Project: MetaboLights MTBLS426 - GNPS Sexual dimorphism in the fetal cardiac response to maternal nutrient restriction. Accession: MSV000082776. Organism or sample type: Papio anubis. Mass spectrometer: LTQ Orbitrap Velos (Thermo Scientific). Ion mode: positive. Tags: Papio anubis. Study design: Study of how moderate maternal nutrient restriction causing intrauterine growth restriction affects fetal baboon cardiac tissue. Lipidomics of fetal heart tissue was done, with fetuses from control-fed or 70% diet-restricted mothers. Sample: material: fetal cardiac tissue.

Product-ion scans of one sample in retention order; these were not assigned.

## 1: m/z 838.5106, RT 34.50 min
183.9878;0.10
341.4199;0.06
345.2168;0.03
447.3383;0.03
572.3576;0.05
597.5146;0.08
620.6622;0.04
652.8464;0.06
653.6851;0.73
654.6728;0.03
655.7563;0.05
661.6557;0.04
679.6590;0.16
694.5599;0.04
697.6196;0.83
698.2859;0.06
706.4939;0.03
708.6613;0.04
710.5988;0.07
714.7907;0.04
715.7192;0.27
720.5767;0.07
732.5825;0.09
740.7722;0.04
750.6533;0.08
758.0965;0.03
759.6862;0.04
777.6194;0.17
778.8235;0.11
779.7061;0.50
780.7275;0.12
795.5848;1.00
796.4848;0.03
802.6900;0.14
806.6464;0.07
820.6734;0.78

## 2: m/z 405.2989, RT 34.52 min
99.0774;0.62
113.0578;0.29
127.1171;0.19
141.1427;0.42
149.0049;0.23
167.0043;0.09
209.1424;0.05
237.1852;0.10
243.1675;0.05
247.1818;1.00
251.1684;0.04
261.2252;0.37
267.2800;0.06
273.3029;0.09
275.2892;0.20
279.2400;0.25
284.3249;0.07
289.2878;0.25
293.2846;0.31
307.3180;0.18
308.9724;0.07
318.0026;0.14
321.3860;0.05
323.1908;0.05
329.0554;0.10
345.2032;0.04
347.3490;0.04
359.4110;0.05
361.2552;0.05
363.3762;0.04
364.1780;0.04
369.3957;0.10
387.4095;0.89
388.4229;0.18
389.3477;0.04
397.0532;0.09

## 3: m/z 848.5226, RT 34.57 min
99.0433;0.06
127.1061;0.02
129.0547;0.04
146.0695;0.03
151.1115;0.08
173.0806;0.58
184.0730;1.00
190.9387;0.02
201.0750;0.08
212.8591;0.03
219.0865;0.12
294.3153;0.14
341.3056;0.11
368.1361;0.02
392.2912;0.22
432.3935;0.02
439.3495;0.04
470.0032;0.02
548.4684;0.02
573.1268;0.02
663.4990;0.05
761.4692;0.08

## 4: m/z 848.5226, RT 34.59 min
296.0292;0.03
314.1961;0.02
342.2887;0.03
392.3499;1.00
439.4379;0.05
445.5447;0.04
457.3768;0.05
466.5602;0.02
546.5729;0.03
562.5105;0.03
564.5836;0.09
575.7932;0.03
580.6244;0.04
592.6343;0.02
602.4545;0.06
607.7139;0.03
610.4562;0.14
616.7039;0.02
636.6424;0.06
654.5794;0.03
663.6782;0.11
676.3842;0.03
682.5783;0.05
704.6537;0.03
707.6520;0.11
724.6946;0.02
761.6857;0.05
780.7021;0.03
788.5944;0.03
789.7750;0.08
798.8447;0.02
805.8275;0.02
812.7101;0.07
816.6954;0.06
830.6401;0.78
831.7155;0.03

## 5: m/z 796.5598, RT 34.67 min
184.0026;0.38
341.3161;0.02
358.4166;0.03
389.2858;0.04
390.3887;0.07
405.3581;0.03
407.2919;0.05
446.3999;0.02
512.3282;0.04
555.5517;0.03
600.3640;0.02
611.6268;0.06
613.6260;0.06
637.4542;0.04
654.7045;0.03
655.6105;1.00
656.6107;0.02
698.7828;0.05
735.4866;0.04
737.5279;0.54
738.5242;0.05
752.6589;0.02
753.6365;0.03
760.6671;0.05
764.6693;0.03
778.6036;0.83
779.6727;0.08

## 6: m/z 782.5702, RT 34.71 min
184.0056;1.00
313.1768;0.02
390.4346;0.02
391.4492;0.03
392.4277;0.05
597.6964;0.02
599.6517;0.23
600.6573;0.03
623.7419;0.03
641.7264;0.23
642.8192;0.02
658.7319;0.03
684.8464;0.04
722.9907;0.06
723.6764;0.92
724.5871;0.04
739.7208;0.04
764.7053;0.31

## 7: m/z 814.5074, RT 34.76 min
184.0092;0.37
315.2457;0.03
341.3450;0.11
390.3007;0.09
407.3608;0.03
423.2950;0.02
547.5617;0.02
591.5416;0.05
602.5509;0.02
628.6077;0.03
629.6512;0.42
634.5193;0.06
637.6318;0.02
642.6401;0.03
654.6113;0.02
655.5964;0.19
656.4872;0.02
673.6036;0.79
674.5504;0.42
691.6324;0.02
708.5846;0.02
714.6246;0.05
726.4365;0.03
753.6053;0.07
754.6152;0.08
755.5803;0.14
760.5223;0.03
762.4899;0.05
764.6085;0.03
770.5936;0.03
771.6115;0.10
778.6163;0.23
780.6148;0.09
782.5854;0.05
796.5823;1.00
797.6612;0.06

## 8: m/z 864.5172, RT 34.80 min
184.0652;0.13
341.3586;0.41
439.4218;0.64
509.3560;0.32
510.3597;0.22
515.4459;0.09
562.4914;0.21
566.5404;0.12
579.5878;0.09
580.5882;0.17
625.8753;0.09
626.6541;0.12
634.5617;0.17
652.5583;0.28
654.7413;0.10
656.5242;0.09
679.8091;0.18
694.5815;0.09
697.4673;0.09
698.5154;0.14
705.7147;0.12
723.6670;0.35
724.6468;0.13
759.6176;0.15
777.5789;0.47
780.6017;0.10
803.8430;0.09
805.6058;0.70
806.7806;0.13
812.7127;0.09
821.6429;0.17
828.5941;0.26
830.6895;0.12
832.7875;0.18
846.5858;1.00
855.2449;0.09

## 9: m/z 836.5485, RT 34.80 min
109.0258;0.02
123.1179;0.02
146.9812;0.02
163.9821;0.02
184.0731;1.00
196.1796;0.03
207.9981;0.05
223.0616;0.02
286.1926;0.02
298.2856;0.02
311.2392;0.03
341.3059;0.08
367.2639;0.03
651.5324;0.15
653.4740;0.47
653.6006;0.09
677.4667;0.05
678.4155;0.08
695.4850;0.20
713.5089;0.03
777.4675;0.10
778.5080;0.07
793.4499;0.06
829.6729;0.03

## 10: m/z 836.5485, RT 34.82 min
184.0739;0.05
367.3025;0.02
551.5844;0.03
649.7895;0.03
651.6162;1.00
653.6259;0.06
678.3536;0.11
695.7399;0.09
713.7905;0.03
718.6909;0.02
738.4949;0.03
748.5664;0.04
749.6080;0.03
776.6846;0.04
777.6136;0.54
778.6240;0.26
792.5566;0.02
793.6570;0.15
800.6282;0.07
802.6352;0.04
804.5425;0.03
818.7220;0.17

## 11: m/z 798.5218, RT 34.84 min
124.9995;0.02
129.0544;0.03
133.0649;0.02
161.1323;0.02
184.0732;1.00
185.0768;0.06
217.1224;0.04
289.1795;0.04
294.3153;0.11
297.1849;0.03
315.1956;0.08
333.2056;0.02
389.2312;0.04
392.2918;0.06
407.2428;0.19
614.4830;0.02
615.4873;0.02
657.5039;0.03

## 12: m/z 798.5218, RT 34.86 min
184.0005;0.11
315.2871;0.05
389.3042;0.15
391.4093;0.02
392.4086;0.29
407.2829;0.58
466.4253;0.02
530.4446;0.03
558.4419;0.03
613.7399;0.06
639.4498;0.06
657.5895;0.30
658.4987;0.03
698.6826;0.05
738.6985;0.02
739.6400;0.09
754.6736;0.03
755.7098;0.02
762.6314;0.22
780.6492;1.00
781.6609;0.02

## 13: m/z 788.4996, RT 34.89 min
183.9947;0.73
185.0864;0.04
185.9594;0.03
253.1742;0.05
265.0994;0.03
279.2043;0.04
281.1660;0.04
307.1658;0.02
364.2336;0.20
407.3259;0.02
425.4445;0.03
475.3893;0.04
598.4919;0.07
601.6405;0.04
602.7475;0.06
603.6038;1.00
610.3965;0.03
616.5727;0.08
628.5033;0.05
642.5490;0.04
647.6096;0.22
670.4756;0.02
690.7756;0.02
729.1106;0.02
729.7236;0.17
738.7415;0.03
756.7119;0.03
770.5385;0.25

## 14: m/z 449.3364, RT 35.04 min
133.1067;0.04
157.0308;0.05
165.0105;0.05
179.1073;0.03
223.0299;0.04
241.1298;0.03
256.2025;0.10
261.2604;0.04
269.2206;0.04
277.0708;0.05
290.3404;0.08
305.3576;0.03
315.2989;0.09
321.3867;0.04
329.3454;0.03
334.9464;0.05
349.3507;0.04
355.2147;0.08
360.3971;0.05
375.2328;0.11
377.7146;0.18
386.3235;0.04
387.3588;0.02
389.3975;0.31
391.3842;0.18
393.3610;0.13
403.6927;0.03
405.1135;0.04
408.2272;0.04
410.4556;0.04
419.3705;0.37
431.4725;1.00
432.3736;0.20
433.0726;0.18
440.7937;0.25
442.9077;0.05

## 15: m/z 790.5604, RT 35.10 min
184.0096;0.17
605.6369;1.00
649.5358;0.07
730.5893;0.02
731.6464;0.05
747.6501;0.04
754.5270;0.03
756.7212;0.04
772.6542;0.32
773.6115;0.04

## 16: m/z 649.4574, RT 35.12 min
184.0819;0.86
211.1692;0.12
252.1358;0.19
262.1949;0.12
307.1817;0.20
341.4182;0.93
347.2374;0.14
365.2092;0.25
379.2998;0.14
383.1835;0.27
393.3398;0.18
447.2979;0.13
461.5188;0.13
464.5346;0.11
503.6030;0.13
508.5692;0.39
510.3576;0.14
517.6048;0.14
518.4080;0.13
520.2477;0.18
547.5652;0.15
549.5325;0.18
551.6174;0.42
565.0350;0.13
565.9552;0.27
587.6223;0.19
588.7270;0.14
589.5348;0.17
591.6561;0.34
593.5568;0.12
594.2018;0.21
601.6632;0.12
607.5834;0.26
627.0328;0.13
631.6878;1.00
632.7080;0.50

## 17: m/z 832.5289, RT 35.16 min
184.0307;0.20
310.2974;0.14
341.2871;0.71
392.3424;0.34
466.4268;0.11
493.4667;0.27
505.4911;0.28
517.4680;0.19
519.4147;0.12
628.5989;0.19
639.5409;0.12
641.6465;0.12
642.4557;0.32
647.6364;0.10
649.6920;0.14
655.6208;0.20
659.5262;0.10
660.4990;0.21
673.6227;0.28
682.5292;1.00
686.5229;0.11
691.5942;0.71
700.5283;0.14
714.5827;0.10
734.6628;0.10
764.6328;0.22
771.5989;0.12
772.9461;0.10
773.6250;0.26
778.6797;0.10
780.7285;0.18
782.5833;0.45
796.6618;0.27
798.6882;0.35
800.6715;0.39
814.6149;0.94

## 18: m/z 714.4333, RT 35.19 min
351.2814;0.02
573.5146;0.76
574.1451;0.03
616.6348;0.02
654.5819;0.02
655.5510;0.03
696.5248;1.00
697.5733;0.02

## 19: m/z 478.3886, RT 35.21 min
136.9382;0.07
176.0308;0.05
184.1636;0.07
197.1891;0.04
208.1307;0.07
220.9927;0.07
225.9785;0.05
236.1934;0.05
275.2854;0.06
319.2233;0.11
327.2586;0.09
337.3480;0.10
341.4160;0.18
360.3649;0.14
366.2576;0.05
369.3931;0.06
376.3249;0.07
386.2014;0.05
390.4819;0.08
393.9494;0.08
401.3290;0.10
402.4410;0.10
405.3281;0.12
406.4261;0.04
419.2592;0.19
420.3847;0.05
427.2097;0.25
433.2245;0.31
436.3938;0.21
438.2933;0.05
440.3127;0.08
443.2239;0.15
460.5589;1.00
461.4789;0.72
462.3554;0.10
469.6676;0.14

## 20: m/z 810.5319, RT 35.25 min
184.0053;0.54
313.3329;0.06
341.4003;0.07
372.2926;0.06
419.3834;0.07
439.4911;0.09
603.5483;0.04
607.5222;0.03
625.6345;0.93
627.6999;0.17
632.7580;0.06
639.7027;0.03
649.8057;0.03
650.6104;0.27
657.7610;0.04
664.6152;0.08
665.5026;0.03
669.7443;0.21
670.6519;0.03
687.7359;0.03
693.5388;0.03
710.6750;0.23
712.8342;0.05
713.7375;0.03
749.7516;0.04
750.6675;0.50
751.7162;1.00
752.7714;0.11
757.7599;0.03
760.6643;0.07
767.6127;0.04
778.6743;0.18
779.6790;0.04
791.7268;0.04
792.6757;0.29
793.7134;0.06

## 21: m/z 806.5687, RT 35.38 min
184.0167;0.97
392.4699;0.03
415.4410;0.03
453.4967;0.04
508.2975;0.03
511.7272;0.05
522.3768;0.08
524.5118;0.05
525.5107;0.05
538.2549;0.05
540.4561;0.06
594.3804;0.05
602.5077;0.06
603.6639;0.12
621.5695;0.37
623.7126;0.31
624.5921;0.04
660.6243;0.22
665.7151;0.24
683.5941;0.05
706.7010;0.06
708.7200;0.07
710.2791;0.05
727.9639;0.04
746.9832;0.10
747.6675;1.00
748.6290;0.28
756.8038;0.12
763.7570;0.06
770.8605;0.13
772.7301;0.04
774.6673;0.30
775.7128;0.04
787.7720;0.05
788.6355;0.68
789.7426;0.07

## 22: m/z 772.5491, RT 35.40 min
184.0149;1.00
184.8279;0.02
391.3823;0.03
587.6469;0.05
589.6091;0.02
613.6479;0.02
616.7377;0.02
631.7367;0.22
640.6517;0.02
649.6099;0.02
671.6699;0.03
674.6084;0.03
694.7219;0.02
712.6168;0.04
713.7424;0.05
714.6652;0.03
728.7576;0.02
729.6426;0.04
736.7405;0.04
754.6907;0.53
755.7667;0.14

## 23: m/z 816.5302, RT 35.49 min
184.0329;0.25
296.1547;0.08
307.2971;0.04
311.3120;0.02
315.3194;0.04
373.3452;0.03
389.4120;0.03
391.4613;0.03
392.3646;0.31
407.3488;0.09
425.4185;0.05
430.4248;0.03
448.3539;0.02
478.4588;0.02
505.4824;0.02
512.4199;0.03
530.4127;0.03
532.3943;0.03
548.5170;0.04
576.4705;0.02
631.7865;0.10
639.8189;0.02
657.7444;0.07
674.9861;0.05
675.7225;0.46
676.6905;0.04
716.7195;0.05
728.6366;0.02
755.6605;0.04
756.7192;0.02
757.6821;0.10
764.8268;0.04
780.8126;0.12
782.8248;0.34
798.7043;1.00
799.7301;0.04

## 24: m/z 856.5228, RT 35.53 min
183.9668;0.15
310.3778;0.06
341.3488;0.44
425.4500;0.10
464.5203;0.06
491.5980;0.06
548.4275;0.11
551.5294;0.07
558.3652;0.08
628.5928;0.06
655.7579;0.09
668.6210;0.10
671.7166;0.08
673.7729;0.06
679.6453;0.11
681.6738;0.10
697.5738;0.18
698.6274;0.07
710.6178;0.07
712.5573;0.12
715.7041;0.48
738.5215;0.07
768.5889;0.06
769.7145;0.18
788.7677;0.07
795.8080;0.08
796.6611;0.18
797.6307;1.00
804.8455;0.15
806.6439;0.11
812.9938;0.10
813.7298;0.12
820.6060;0.21
822.6721;0.22
824.6633;0.17
838.6886;0.82

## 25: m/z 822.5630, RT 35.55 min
184.0973;0.19
309.3287;0.03
341.3558;0.03
366.4282;0.03
391.8825;0.04
413.3668;0.05
431.3342;0.20
433.3420;0.03
493.4974;0.06
518.4509;0.03
538.0502;0.05
551.6025;0.03
554.3643;0.02
561.6155;0.05
565.8693;0.03
579.7090;0.03
582.5270;0.09
619.7186;0.10
637.6514;0.79
639.7303;0.17
663.6156;0.04
681.5861;0.26
684.6803;0.04
698.6235;0.03
699.6588;0.04
746.7296;0.03
760.7029;0.02
761.4860;0.05
762.7468;0.10
763.6386;1.00
779.0099;0.07
779.7720;0.19
786.5817;0.14
790.7822;0.06
804.7060;0.99
805.7271;0.04

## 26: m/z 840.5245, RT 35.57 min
184.1228;0.18
279.2770;0.03
341.3926;0.05
373.3608;0.06
392.3828;0.05
431.4111;0.05
449.3528;0.07
502.5599;0.02
554.3524;0.04
556.4580;0.05
572.4412;0.14
641.8548;0.02
655.6934;0.52
657.7499;0.06
660.5876;0.05
663.7006;0.03
680.6199;0.02
681.6078;0.04
699.6465;0.28
700.6873;0.24
708.6339;0.02
717.8454;0.06
740.6305;0.02
753.7228;0.05
761.7172;0.02
763.9922;0.03
780.7164;0.13
781.6591;0.45
782.7832;0.10
796.6709;0.04
797.6450;0.11
804.6691;0.16
806.7820;0.08
822.6497;1.00
823.7761;0.02

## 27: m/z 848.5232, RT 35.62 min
93.0703;0.03
99.0437;0.10
129.0539;0.05
151.1113;0.06
173.0806;0.83
184.0729;1.00
201.0755;0.14
219.0859;0.16
280.9691;0.03
294.3160;0.11
322.9268;0.03
341.3036;0.07
372.8006;0.03
392.2910;0.22
422.2650;0.03
447.1907;0.03
586.9280;0.03
663.5015;0.05
665.5064;0.07
707.5064;0.04
707.8101;0.03
716.4259;0.06
755.5097;0.04
761.4670;0.09
795.1118;0.03

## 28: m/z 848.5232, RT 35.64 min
184.1037;0.05
200.9372;0.03
225.0600;0.02
278.2202;0.03
296.1957;0.04
312.3060;0.03
341.4111;0.11
342.1873;0.04
392.3442;1.00
439.4302;0.04
445.4971;0.04
457.3893;0.03
481.5005;0.02
482.5593;0.03
513.5999;0.02
546.4477;0.06
564.4002;0.14
580.2922;0.04
602.6721;0.04
610.5306;0.08
636.6495;0.10
639.6655;0.03
654.5506;0.03
663.7546;0.11
665.6862;0.07
682.6400;0.06
707.6297;0.07
716.6354;0.06
750.6514;0.02
761.6519;0.04
780.6240;0.07
789.7126;0.12
794.7452;0.03
812.6451;0.11
816.6966;0.09
830.6851;0.55

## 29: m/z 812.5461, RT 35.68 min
184.0510;0.20
207.9456;0.03
341.3969;0.03
343.3322;0.02
364.2893;0.02
388.4229;0.02
500.3687;0.02
506.5682;0.02
559.4333;0.03
572.5673;0.03
585.5323;0.04
611.6752;0.08
626.7283;0.03
627.6761;1.00
629.6775;0.13
639.6345;0.02
641.7572;0.04
643.7685;0.04
653.6488;0.03
671.7344;0.21
712.7515;0.03
714.8041;0.08
724.6331;0.58
725.6747;0.06
735.5961;0.13
736.6085;0.04
751.7448;0.06
752.7333;0.11
753.6499;0.73
754.7097;0.06
769.7327;0.03
776.7465;0.03
777.6313;0.02
780.6569;0.09
794.6574;0.50
795.6431;0.15

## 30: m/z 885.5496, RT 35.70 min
267.2466;0.03
267.8947;0.02
341.3619;0.17
465.3898;0.02
503.5920;0.03
601.5643;0.03
602.3903;0.05
625.6594;1.00
700.6368;0.02
755.5048;0.03
762.5220;0.02
797.7961;0.03
800.6735;0.04
811.7043;0.05
825.5770;0.10
826.7338;0.05
841.7936;0.04
842.7749;0.03
849.7889;0.02
853.7026;0.04
863.8136;0.02
867.7485;0.14

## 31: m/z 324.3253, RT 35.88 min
156.1220;0.16
167.1913;0.18
172.1557;0.15
173.1837;0.17
190.1798;0.09
193.1989;0.09
207.1590;0.36
208.0884;0.05
211.2214;0.21
212.2647;0.12
241.2469;0.17
251.2504;0.18
256.0920;0.09
262.1509;0.24
263.2649;0.09
263.9403;0.20
264.9846;1.00
267.2650;0.18
268.1948;0.09
272.2917;0.79
278.1884;0.23
283.3342;0.44
289.2511;0.23
292.1954;0.37
297.3683;0.07
306.3228;0.97
307.2834;0.53

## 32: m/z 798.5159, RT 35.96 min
183.9505;0.22
315.3090;0.03
389.2746;0.09
390.3095;0.02
392.3088;0.13
407.2623;0.20
469.2645;0.04
487.3022;0.03
558.5199;0.04
613.5927;0.04
639.5888;0.05
657.5988;0.25
658.5767;0.04
680.7911;0.02
698.6324;0.08
737.6178;0.02
738.5770;0.08
739.5688;0.12
754.6149;0.02
755.6075;0.05
762.6843;0.12
764.7219;0.02
779.9608;0.09
780.6094;1.00

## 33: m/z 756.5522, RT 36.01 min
183.9715;1.00
367.3439;0.03
393.3802;0.02
416.4547;0.02
455.3991;0.03
498.2538;0.02
516.3968;0.05
573.6389;0.05
615.5826;0.14
632.7147;0.03
696.7259;0.03
697.5969;0.29
720.6711;0.02
738.6183;0.15

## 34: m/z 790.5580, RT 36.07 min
184.0356;0.22
605.6934;0.62
649.7263;0.04
650.6476;0.03
690.5974;0.09
731.6765;0.03
747.7168;0.03
754.7170;0.10
756.7064;0.26
772.6991;1.00

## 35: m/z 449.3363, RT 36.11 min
121.0721;0.05
141.1498;0.07
143.0770;0.06
149.0309;0.06
171.1257;0.04
187.1927;0.04
217.2466;0.06
244.1891;0.06
265.1813;0.05
267.1517;0.08
295.2737;0.05
297.2742;0.06
309.2403;0.05
318.3520;0.04
331.2391;0.07
345.3662;0.06
349.3889;0.07
353.4225;0.04
365.0185;0.06
371.0086;0.09
381.7806;0.04
388.7874;0.11
389.3995;0.13
390.3271;0.20
391.3538;0.10
396.3666;0.06
402.0866;0.04
403.7505;0.05
404.4529;0.04
407.4110;0.09
413.4601;0.14
417.4026;0.09
427.2982;0.06
431.4414;1.00
433.2661;0.11
440.5132;0.23

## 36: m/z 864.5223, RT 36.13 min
341.3334;0.40
395.3643;0.07
421.3884;0.03
439.3762;1.00
449.4081;0.04
453.4112;0.04
464.5021;0.03
465.3505;0.06
485.4121;0.27
529.5547;0.05
557.4061;0.03
562.4009;0.14
565.6893;0.02
580.5079;0.18
591.3945;0.02
626.3578;0.17
652.4915;0.04
679.6925;0.10
680.6898;0.05
681.6775;0.04
698.4991;0.26
705.4531;0.04
706.5702;0.04
723.6541;0.19
766.5099;0.03
777.5148;0.06
794.4562;0.06
804.6844;0.11
805.5840;0.23
806.6500;0.05
821.6348;0.09
822.7212;0.03
828.7141;0.04
830.6843;0.03
832.6583;0.04
846.6077;0.39

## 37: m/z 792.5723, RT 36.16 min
184.0728;1.00
185.0764;0.03
277.2159;0.02
341.3040;0.03
563.4292;0.04
617.5122;0.18
651.5211;0.11

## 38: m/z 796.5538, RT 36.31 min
184.0481;0.08
227.1906;0.06
611.6230;0.02
613.6888;0.15
655.7165;0.20
737.5868;1.00
738.5908;0.03
760.6721;0.02
778.6599;0.24

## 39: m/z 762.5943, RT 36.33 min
184.0161;1.00
185.0336;0.12
186.0716;0.03
278.0760;0.03
298.1697;0.03
373.3838;0.06
382.4160;0.04
392.4139;0.03
396.2596;0.05
402.3231;0.26
411.8803;0.04
422.4093;0.04
438.4326;0.05
478.5043;0.03
494.3109;0.50
496.5118;0.11
522.5635;0.04
577.7120;0.33
590.7035;0.11
608.7776;0.04
621.7078;0.76
622.5124;0.03
638.6560;0.09
639.7535;0.11
648.5685;0.04
662.7148;0.10
664.6910;0.12
682.7435;0.12
702.6855;0.03
703.5507;0.06
705.0095;0.03
718.7363;0.06
719.7142;0.04
734.6459;0.10
744.6555;0.72
745.6828;0.17

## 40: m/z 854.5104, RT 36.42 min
120.9660;0.23
145.9979;0.11
164.0082;0.34
184.0729;1.00
219.0023;0.17
247.0346;0.18
262.0452;0.14
276.0598;0.06
278.0168;0.09
279.0237;0.19
290.0758;0.13
291.0243;0.12
334.0665;0.12
341.3055;0.08
373.1987;0.14
385.1388;0.09
395.3109;0.06
405.2966;0.07
443.2527;0.23
461.3223;0.21
503.2743;0.15
529.3492;0.17
541.3829;0.06
559.3000;0.13
570.2184;0.17
585.3210;0.08
613.4781;0.09
625.3976;0.06
627.3233;0.22
653.4765;0.07
670.3669;0.08
671.4990;0.08
695.4824;0.30
713.4885;0.25
731.5116;0.06
811.4744;0.09
